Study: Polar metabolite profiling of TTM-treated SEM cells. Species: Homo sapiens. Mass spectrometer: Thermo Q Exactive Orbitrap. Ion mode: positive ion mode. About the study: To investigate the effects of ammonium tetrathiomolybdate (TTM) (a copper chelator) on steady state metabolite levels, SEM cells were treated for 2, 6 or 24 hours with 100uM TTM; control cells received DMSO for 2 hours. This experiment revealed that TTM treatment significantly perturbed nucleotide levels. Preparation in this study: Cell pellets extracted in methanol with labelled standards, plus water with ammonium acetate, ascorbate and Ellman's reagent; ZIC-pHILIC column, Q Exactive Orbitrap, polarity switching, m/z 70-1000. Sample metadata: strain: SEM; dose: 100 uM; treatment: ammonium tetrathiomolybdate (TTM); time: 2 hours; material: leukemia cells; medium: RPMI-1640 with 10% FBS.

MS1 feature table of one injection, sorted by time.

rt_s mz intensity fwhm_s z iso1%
243 772.621 1.4e5 10 - -
243 126.068 1.2e5 11 - -
244 143.091 3.7e5 14 - -
244 294.114 2.5e5 13 - -
244 750.544 1.4e5 18 - -
244 399.085 1.4e5 11 - -
245 143.074 6.3e5 16 - -
245 203.056 5.2e5 56 - -
245 143.071 3.3e5 10 - -
245 155.107 2.1e5 33 - -
245 493.981 1.9e5 34 - -
245 834.602 1.8e5 11 - -
245 156.139 1.3e5 28 - -
245 318.119 1.2e5 24 - -
245 400.244 1.1e5 23 - -
245 290.088 1.0e5 10 - -
245 154.074 9.5e4 8 - -
245 806.571 9.5e4 8 - -
247 288.128 3.3e5 21 - -
247 210.134 1.5e5 15 - -
247 259.129 1.4e5 20 - -
247 136.062 1.4e5 17 - -
247 205.086 1.2e5 13 - -
247 325.104 1.2e5 24 - -
247 159.150 1.2e5 15 - -
247 222.077 1.1e5 9 - -
248 143.094 2.2e5 11 - -
248 166.098 2.0e5 26 - -
248 184.097 1.9e5 71 - -
248 87.092 1.3e5 33 - -
248 283.176 1.1e5 9 - -
249 142.070 1.3e5 20 - -
250 442.039 5.3e5 53 - -
250 158.191 3.8e5 44 - -
250 164.082 3.6e5 14 - -
250 328.103 1.5e5 14 - -
250 181.061 1.3e5 26 - -
250 268.130 1.3e5 9 - -
250 219.098 9.4e4 11 - -
251 219.143 1.8e5 24 - -
251 724.529 1.1e5 7 - -
251 311.034 9.2e4 11 - -
252 184.109 4.5e5 28 - -
252 191.082 4.2e5 16 - -
252 205.065 3.5e5 16 - -
252 705.588 1.3e5 26 - -
254 122.060 5.1e5 16 - -
254 272.113 2.3e5 28 - -
254 871.946 1.7e5 17 - -
254 293.196 9.6e4 11 - -
254 213.124 8.3e4 10 - -
255 224.056 7.4e5 33 - -
255 241.155 4.9e5 18 - -
255 144.175 2.2e5 65 - -
255 185.104 2.1e5 21 - -
255 185.111 1.3e5 8 - -
255 132.102 1.2e5 15 - -
255 201.059 1.0e5 14 - -
255 169.086 8.9e4 14 - -
256 328.140 4.4e5 33 1 24
256 785.590 1.2e5 15 - -
256 254.103 9.4e4 14 - -
257 870.949 2.1e5 48 - -
257 74.060 1.2e5 18 - -
257 663.456 9.7e4 26 - -
257 115.076 8.8e4 11 - -
258 82.053 1.6e5 11 - -
258 170.118 1.2e5 8 - -
258 296.114 8.6e4 7 - -
259 185.085 4.7e5 30 - -
259 129.105 4.5e5 5 - -
259 246.117 2.3e5 14 - -
259 130.063 1.6e5 9 - -
259 187.054 1.3e5 56 - -
259 413.954 1.1e5 7 - -
259 230.140 1.1e5 11 - -
259 475.014 1.1e5 8 - -
260 154.074 1.4e5 13 - -
260 229.155 1.3e5 25 - -
260 296.077 9.1e4 15 - -
262 310.129 2.0e5 54 - -
262 272.125 1.8e5 52 - -
262 247.101 1.3e5 40 - -
262 300.202 1.1e5 13 - -
262 245.096 8.8e4 6 - -
263 128.071 2.1e5 71 - -
263 814.976 1.6e5 46 - -
263 229.090 1.0e5 16 - -
263 313.177 1.0e5 23 - -
263 312.108 9.8e4 11 - -
263 383.218 9.5e4 11 - -
264 200.056 8.9e5 78 - -
264 158.082 4.3e5 22 - -
264 135.056 3.4e5 22 - -
265 413.962 2.1e5 6 - -
265 210.088 1.2e5 11 - -
265 290.124 8.2e4 9 - -
266 201.097 3.8e5 43 - -
266 227.084 3.4e5 44 - -
266 201.074 1.3e5 15 - -
